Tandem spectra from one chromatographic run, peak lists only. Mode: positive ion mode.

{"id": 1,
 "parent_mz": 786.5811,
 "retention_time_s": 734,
 "productMz": [122.0939, 207.1032, 235.0939, 262.1817, 279.0846, 347.2175, 505.2738, 518.3552, 548.4086, 551.3394, 565.3044, 595.4148, 617.4026, 672.4343, 674.4686, 675.4572, 677.4318, 678.4331, 782.6126, 783.5085, 783.6016, 784.5642, 786.5795],
 "int": [209, 126, 240, 133, 149, 212, 130, 155, 142, 190, 187, 193, 120, 180, 215, 237, 405, 281, 243, 187, 168, 759, 999]}

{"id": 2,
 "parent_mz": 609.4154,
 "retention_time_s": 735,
 "productMz": [369.2102, 441.2231, 481.3422, 605.4172, 606.4441, 609.4148],
 "int": [23, 27, 20, 15, 14, 999]}

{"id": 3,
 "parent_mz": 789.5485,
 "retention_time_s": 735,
 "productMz": [161.8677, 184.0716, 194.0869, 206.1294, 235.0938, 261.2014, 279.0860, 349.1933, 406.2996, 475.8125, 547.2865, 561.3292, 562.3292, 565.2902, 617.3879, 619.4276, 674.4563, 675.4583, 677.4243, 678.4265, 729.5250, 730.5088, 785.5514, 786.0479, 786.5855, 787.0466, 787.5871, 789.5457],
 "int": [31, 43, 32, 40, 76, 33, 156, 28, 31, 33, 34, 28, 64, 29, 43, 34, 62, 38, 104, 76, 53, 36, 37, 39, 125, 43, 134, 999]}

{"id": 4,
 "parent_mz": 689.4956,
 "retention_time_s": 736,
 "productMz": [184.0824, 465.2415, 575.4008, 577.3708, 578.3710, 579.3735, 685.4329, 686.4305, 687.5206, 689.4948],
 "int": [52, 98, 53, 142, 59, 67, 38, 52, 188, 999]}

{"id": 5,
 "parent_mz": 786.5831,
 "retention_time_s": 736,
 "productMz": [190.0902, 235.0953, 251.0968, 261.0792, 263.1818, 279.0850, 280.1000, 297.0938, 453.1769, 465.2826, 548.3245, 548.4083, 549.3953, 563.3199, 566.3151, 609.4182, 617.4052, 618.3960, 673.4428, 674.4625, 677.4231, 678.4272, 679.4401, 729.5403, 730.5312, 731.5314, 784.5659, 786.5800],
 "int": [87, 193, 62, 92, 64, 311, 67, 73, 92, 68, 61, 77, 99, 64, 102, 81, 125, 70, 231, 157, 276, 257, 77, 212, 129, 100, 147, 999]}

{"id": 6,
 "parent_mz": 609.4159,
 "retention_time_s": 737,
 "productMz": [166.0977, 249.1363, 311.2983, 355.0710, 369.2095, 370.2122, 441.2259, 442.2355, 501.2883, 525.2794, 606.4345, 606.5828, 607.4265, 609.4160],
 "int": [11, 10, 8, 8, 37, 16, 48, 7, 10, 7, 14, 8, 19, 999]}

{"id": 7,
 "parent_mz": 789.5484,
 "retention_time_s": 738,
 "productMz": [189.0920, 207.1012, 217.0859, 233.0816, 235.0955, 236.1023, 251.0904, 261.0743, 279.0860, 280.0898, 297.0955, 305.1696, 353.1577, 505.2739, 565.2960, 617.3983, 618.3961, 673.4604, 674.4547, 677.4208, 678.4243, 679.4196, 729.5233, 730.5294, 731.5307, 786.5815, 787.5831, 789.5450],
 "int": [27, 89, 42, 24, 74, 22, 36, 53, 275, 41, 85, 22, 25, 46, 27, 108, 36, 21, 33, 141, 41, 26, 226, 85, 32, 92, 78, 999]}

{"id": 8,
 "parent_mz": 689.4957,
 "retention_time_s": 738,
 "productMz": [175.1340, 195.0600, 241.0780, 297.1401, 353.1167, 404.7124, 465.2415, 466.2487, 522.4196, 577.3669, 578.3719, 579.3816, 580.3969, 605.4124, 660.4261, 686.4311, 686.5353, 687.4033, 687.4537, 687.5159, 689.4922],
 "int": [74, 76, 73, 50, 172, 82, 158, 55, 87, 433, 103, 390, 86, 85, 87, 96, 56, 74, 112, 160, 999]}

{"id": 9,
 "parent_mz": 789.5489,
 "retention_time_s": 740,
 "productMz": [189.0923, 207.1001, 217.0852, 233.0798, 235.0956, 236.1027, 251.0909, 261.0759, 279.0861, 280.0881, 297.0963, 298.0994, 305.1660, 317.1697, 505.2744, 565.2928, 617.3981, 618.4022, 674.4609, 675.4584, 677.4175, 678.4203, 729.5206, 730.5264, 731.5276, 786.5822, 787.5830, 789.5444],
 "int": [15, 80, 36, 23, 41, 16, 43, 35, 246, 42, 106, 17, 15, 16, 36, 18, 80, 27, 19, 16, 109, 36, 148, 57, 23, 75, 54, 999]}

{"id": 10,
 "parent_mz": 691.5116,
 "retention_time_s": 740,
 "productMz": [184.0684, 449.2375, 465.2532, 466.2466, 467.2575, 468.2641, 524.3752, 577.3641, 578.3688, 579.3829, 580.3860, 581.3802, 669.4355, 688.5052, 689.4912, 691.5060],
 "int": [24, 59, 34, 27, 42, 54, 43, 105, 30, 184, 111, 24, 32, 34, 220, 999]}

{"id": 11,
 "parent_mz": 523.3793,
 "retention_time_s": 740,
 "productMz": [149.0716, 468.9376, 523.3743],
 "int": [54, 54, 999]}

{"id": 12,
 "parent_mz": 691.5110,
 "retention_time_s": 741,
 "productMz": [184.0751, 206.1342, 305.1777, 309.0033, 354.1283, 355.1337, 409.1744, 449.2344, 449.2674, 465.2441, 466.2491, 467.2589, 468.2634, 505.3101, 523.3272, 577.3658, 578.3730, 579.3117, 579.3834, 580.3862, 581.3905, 581.9293, 635.4403, 689.4916, 691.5070],
 "int": [19, 25, 23, 24, 16, 29, 23, 26, 17, 31, 47, 33, 50, 17, 23, 92, 47, 19, 263, 127, 20, 21, 16, 309, 999]}

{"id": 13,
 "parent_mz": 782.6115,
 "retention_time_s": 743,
 "productMz": [122.0963, 187.0732, 207.1001, 208.1036, 215.0758, 217.0897, 224.1495, 233.0801, 261.0711, 279.0850, 280.0971, 297.0984, 353.1575, 450.2112, 465.2766, 466.2691, 483.2909, 560.3120, 562.3354, 595.4169, 672.4432, 673.4498, 673.5961, 674.4578, 675.4508, 707.5411, 708.5510, 782.6049],
 "int": [237, 237, 341, 191, 183, 333, 237, 620, 216, 999, 262, 524, 304, 187, 275, 316, 183, 429, 246, 570, 637, 246, 246, 500, 225, 695, 233, 816]}

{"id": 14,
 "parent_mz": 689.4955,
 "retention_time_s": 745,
 "productMz": [353.1252, 354.1244, 404.2527, 447.2397, 459.3095, 465.2501, 466.2638, 467.2655, 468.2676, 521.3036, 533.3884, 577.3723, 578.3729, 579.3845, 580.3876, 633.4410, 680.3844, 686.4424, 686.9995, 687.4434, 687.4979, 689.4981],
 "int": [53, 36, 58, 62, 31, 238, 89, 79, 37, 37, 69, 493, 172, 351, 61, 37, 50, 58, 32, 39, 39, 999]}

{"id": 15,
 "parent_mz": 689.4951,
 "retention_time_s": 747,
 "productMz": [208.2142, 353.1192, 403.2581, 447.2365, 465.2462, 466.2530, 467.2569, 521.3133, 577.3718, 578.3700, 579.3762, 580.3920, 629.1282, 685.4509, 686.4456, 689.4956],
 "int": [44, 34, 26, 52, 253, 59, 26, 48, 305, 103, 70, 45, 45, 43, 59, 999]}

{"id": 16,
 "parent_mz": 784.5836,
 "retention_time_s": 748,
 "productMz": [205.0883, 207.1012, 207.9818, 215.0722, 223.0935, 233.0800, 235.1098, 251.0911, 261.0803, 279.0866, 280.0870, 283.2638, 297.0991, 353.1672, 361.2398, 397.0701, 421.2651, 491.2250, 533.3901, 561.3410, 595.4229, 617.4067, 618.3926, 672.4559, 677.4227, 729.5266, 782.5522, 782.6136],
 "int": [84, 62, 102, 138, 64, 122, 102, 221, 242, 999, 113, 60, 423, 127, 242, 91, 121, 148, 91, 80, 102, 134, 102, 132, 92, 409, 62, 204]}

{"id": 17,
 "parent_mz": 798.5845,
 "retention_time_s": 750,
 "productMz": [184.0710, 399.2413, 574.3378, 575.3461, 626.9081, 686.4673, 687.4642, 688.4625, 719.8986, 743.9540, 795.5461, 795.5931, 796.6163, 798.5931],
 "int": [39, 34, 50, 36, 45, 185, 53, 44, 45, 46, 45, 178, 81, 999]}

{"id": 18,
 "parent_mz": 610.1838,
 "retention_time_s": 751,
 "productMz": [147.0654, 149.0468, 221.0870, 222.0829, 225.0464, 239.0941, 267.0001, 268.9821, 281.0533, 282.0513, 285.0112, 286.0131, 287.0085, 299.0633, 300.0645, 301.0558, 328.9656, 344.9779, 346.9771, 355.0721, 356.0707, 357.0687, 400.9880, 401.9892, 415.0385, 418.9986, 419.9901, 610.1876],
 "int": [249, 304, 311, 90, 74, 378, 238, 100, 264, 149, 445, 115, 133, 392, 126, 142, 86, 120, 71, 859, 271, 162, 204, 86, 104, 120, 129, 999]}

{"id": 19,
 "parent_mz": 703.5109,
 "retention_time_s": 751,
 "productMz": [405.1895, 461.2500, 479.2620, 480.2695, 591.3879, 592.3901, 593.3912, 700.5569, 701.5624, 703.5135],
 "int": [50, 28, 113, 61, 362, 104, 60, 37, 52, 999]}

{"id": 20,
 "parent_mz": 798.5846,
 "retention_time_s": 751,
 "productMz": [184.0701, 301.2226, 556.3505, 574.3403, 575.3540, 686.4662, 687.4597, 691.5032, 794.5439, 795.5826, 796.5609, 796.5936, 796.7036, 798.5897],
 "int": [57, 48, 83, 107, 41, 177, 96, 35, 35, 57, 80, 94, 54, 999]}

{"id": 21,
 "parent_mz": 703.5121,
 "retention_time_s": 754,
 "productMz": [367.1373, 391.2834, 461.2503, 462.2541, 479.2587, 480.2621, 481.2627, 517.3188, 535.3147, 591.3845, 592.3894, 593.3921, 647.4351, 701.5239, 703.5083],
 "int": [8, 5, 20, 6, 81, 20, 7, 9, 8, 221, 68, 25, 12, 7, 999]}

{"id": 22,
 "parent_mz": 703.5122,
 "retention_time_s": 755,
 "productMz": [349.1245, 367.1316, 368.1389, 405.1833, 461.2493, 462.2444, 479.2595, 480.2606, 481.2650, 535.3140, 591.3833, 592.3849, 593.3942, 647.4495, 701.5303, 703.5074],
 "int": [8, 8, 7, 6, 20, 9, 92, 22, 6, 6, 232, 64, 12, 13, 7, 999]}

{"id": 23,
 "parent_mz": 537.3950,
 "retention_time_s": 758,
 "productMz": [142.9396, 282.2787, 471.8023, 535.3214, 537.3961],
 "int": [27, 45, 32, 22, 999]}

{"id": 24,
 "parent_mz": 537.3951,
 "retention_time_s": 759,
 "productMz": [144.6911, 282.2932, 537.3976],
 "int": [16, 13, 999]}

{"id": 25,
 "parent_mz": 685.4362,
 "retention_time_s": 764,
 "productMz": [665.4590, 685.4395],
 "int": [9, 999]}

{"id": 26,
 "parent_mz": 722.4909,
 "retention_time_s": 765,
 "productMz": [383.1408, 439.2054, 440.2103, 441.2120, 495.2686, 496.2711, 497.2737, 551.3312, 552.3329, 553.3361, 607.3935, 608.3972, 663.4554, 664.4595, 665.4673, 666.4683, 685.4386, 686.4410],
 "int": [26, 207, 37, 26, 759, 218, 49, 308, 120, 35, 107, 42, 779, 448, 91, 27, 999, 336]}

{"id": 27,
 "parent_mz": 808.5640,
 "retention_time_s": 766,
 "productMz": [135.1058, 146.1188, 147.0934, 147.1274, 148.1113, 149.1125, 150.1261, 151.1299, 235.0956, 325.0955, 455.2293, 664.3203, 665.3146, 767.3750, 804.6354, 805.5297],
 "int": [66, 999, 308, 70, 182, 75, 372, 59, 99, 107, 59, 74, 56, 60, 76, 71]}

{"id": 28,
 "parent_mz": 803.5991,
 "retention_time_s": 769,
 "productMz": [138.1026, 146.1189, 184.0762, 310.0512, 404.2142, 663.4786, 801.3989, 801.5745, 803.6039],
 "int": [139, 188, 109, 82, 91, 94, 84, 164, 999]}

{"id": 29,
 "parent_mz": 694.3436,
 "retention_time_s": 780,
 "productMz": [344.8985, 575.3693, 597.2558, 637.2794, 653.3158, 653.4388, 654.3201, 655.3155, 656.3170, 657.3206, 691.5228],
 "int": [56, 40, 52, 110, 999, 42, 400, 460, 100, 51, 48]}

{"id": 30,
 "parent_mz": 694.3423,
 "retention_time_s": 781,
 "productMz": [431.1136, 565.0957, 597.2639, 637.2826, 638.3027, 639.2909, 653.0377, 653.3191, 653.5833, 654.3275, 655.3190, 655.4588, 656.3215, 657.3237, 657.7119, 690.5277, 691.4435],
 "int": [28, 36, 35, 125, 54, 37, 26, 999, 29, 428, 457, 64, 328, 82, 28, 55, 44]}

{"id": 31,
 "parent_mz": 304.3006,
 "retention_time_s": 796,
 "productMz": [91.0554, 113.0620, 212.2407, 213.2447, 302.1685, 302.3003, 304.3037],
 "int": [49, 41, 157, 57, 28, 26, 999]}

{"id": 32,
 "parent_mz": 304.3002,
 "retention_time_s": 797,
 "productMz": [91.0560, 92.0579, 212.2402, 213.2463, 304.3042],
 "int": [77, 35, 281, 41, 999]}

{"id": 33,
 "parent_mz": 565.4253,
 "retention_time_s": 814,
 "productMz": [142.9418, 282.2800, 299.3047, 309.3322, 310.3089, 311.3187, 327.3300, 562.4181, 563.3878, 565.4277],
 "int": [83, 101, 48, 100, 96, 104, 51, 83, 73, 999]}

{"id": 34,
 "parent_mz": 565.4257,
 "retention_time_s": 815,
 "productMz": [281.2961, 282.2814, 283.2853, 310.3161, 311.3118, 449.9930, 505.3458, 562.3255, 562.4081, 563.3275, 565.4321],
 "int": [31, 59, 28, 100, 24, 36, 33, 24, 41, 22, 999]}

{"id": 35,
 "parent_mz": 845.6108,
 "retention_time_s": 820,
 "productMz": [145.0629, 163.0146, 189.0888, 207.0972, 217.0945, 233.0848, 235.0939, 251.0937, 261.0708, 279.0862, 297.0972, 361.2332, 509.2372, 561.3381, 621.3539, 673.4592, 674.4738, 730.5256, 731.5292, 733.4919, 734.4851, 785.5866, 786.5969, 841.1370, 841.6481, 842.6542, 843.6501, 845.6086],
 "int": [30, 37, 49, 42, 29, 42, 94, 25, 90, 202, 59, 29, 30, 51, 76, 61, 31, 37, 26, 104, 44, 124, 34, 44, 36, 103, 107, 999]}

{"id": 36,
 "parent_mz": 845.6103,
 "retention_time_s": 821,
 "productMz": [182.1833, 189.0978, 207.1012, 208.1035, 217.0877, 225.9900, 235.0969, 243.0649, 244.0730, 251.0903, 262.0721, 279.0860, 280.0873, 297.0953, 449.2058, 510.2945, 561.3335, 621.3624, 622.3653, 673.4615, 675.4758, 733.4779, 734.4875, 785.5927, 786.5846, 842.6419, 843.6405, 845.6071],
 "int": [49, 34, 99, 46, 57, 33, 119, 31, 33, 41, 34, 262, 74, 147, 37, 38, 36, 77, 39, 79, 74, 160, 73, 147, 80, 123, 76, 999]}

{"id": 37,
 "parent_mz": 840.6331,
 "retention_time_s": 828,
 "productMz": [159.0834, 189.0939, 217.0859, 235.0974, 279.0857, 297.0932, 673.4681, 728.5274, 734.4780, 785.5777, 837.6325],
 "int": [386, 250, 271, 223, 999, 657, 255, 223, 212, 456, 228]}

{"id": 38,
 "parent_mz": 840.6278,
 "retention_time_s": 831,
 "productMz": [158.1182, 261.0809, 279.0874, 297.1008, 674.4737, 837.4958, 837.5773, 838.6094],
 "int": [820, 523, 856, 999, 488, 785, 701, 500]}

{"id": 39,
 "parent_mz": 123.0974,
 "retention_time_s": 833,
 "productMz": [103.9572, 106.0658, 107.0742, 108.0752, 120.0795, 121.0903, 123.0953],
 "int": [168, 595, 999, 225, 274, 160, 328]}

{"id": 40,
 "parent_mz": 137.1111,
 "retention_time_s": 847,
 "productMz": [106.0635, 107.0746, 121.0908, 122.0960, 135.0988, 137.1142],
 "int": [225, 999, 916, 282, 241, 942]}

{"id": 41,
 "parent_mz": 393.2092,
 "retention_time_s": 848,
 "productMz": [207.2054, 265.9709, 324.1716, 391.1971, 391.2804, 393.2126],
 "int": [59, 59, 62, 180, 81, 999]}

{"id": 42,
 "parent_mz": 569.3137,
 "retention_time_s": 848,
 "productMz": [158.9624, 226.9579, 246.1207, 265.9595, 481.2715, 567.2449, 567.2988, 569.3173],
 "int": [72, 79, 66, 45, 51, 53, 200, 999]}

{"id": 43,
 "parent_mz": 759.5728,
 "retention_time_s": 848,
 "productMz": [321.8625, 394.7948, 405.1975, 459.8905, 464.2380, 535.3197, 647.4487, 648.4641, 656.3948, 693.4857, 756.6055, 757.4169, 757.5589, 759.5750],
 "int": [81, 89, 63, 59, 82, 56, 268, 56, 91, 60, 102, 130, 67, 999]}

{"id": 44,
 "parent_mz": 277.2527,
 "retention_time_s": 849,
 "productMz": [122.0844, 136.0951, 137.0987, 141.1203, 149.0973, 169.0903, 169.9661, 201.0989, 236.0546, 254.0642, 255.0804, 256.0590, 260.1122, 261.1427, 275.1526, 275.2411, 277.2552],
 "int": [67, 55, 89, 75, 110, 69, 47, 73, 55, 179, 73, 65, 48, 67, 65, 99, 999]}

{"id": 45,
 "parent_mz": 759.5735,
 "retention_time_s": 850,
 "productMz": [149.9212, 164.9216, 168.0749, 184.0744, 193.0440, 226.9525, 323.1564, 361.2312, 405.1926, 406.9337, 424.1965, 517.3138, 535.3288, 647.4432, 693.4868, 755.4389, 756.4861, 756.6158, 757.0244, 757.5845, 759.5723],
 "int": [54, 40, 56, 83, 55, 50, 53, 60, 39, 57, 48, 36, 94, 308, 44, 46, 38, 64, 71, 79, 999]}

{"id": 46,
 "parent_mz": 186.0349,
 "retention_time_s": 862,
 "productMz": [64.0062, 91.0998, 92.9849, 97.9661, 98.9704, 101.0157, 102.9962, 116.9725, 117.9778, 119.9792, 121.0068, 126.9696, 128.9505, 141.9628, 142.9923, 143.9607, 144.0226, 145.0094, 145.9297, 146.0181, 161.9750, 162.9881, 163.0181, 163.9447, 164.0270, 165.0325, 181.0279, 186.0345],
 "int": [71, 68, 81, 64, 97, 97, 139, 58, 62, 52, 398, 63, 108, 110, 48, 91, 51, 399, 103, 156, 59, 103, 999, 96, 96, 69, 158, 50]}

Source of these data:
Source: Tunicata
MS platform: Bruker Maxis qTOF
Preparation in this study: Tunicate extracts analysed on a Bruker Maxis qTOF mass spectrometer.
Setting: South Africa marine collection
Material: tunicate extract
Method: Bruker Maxis qTOF
Project: South African Tunicate Collection
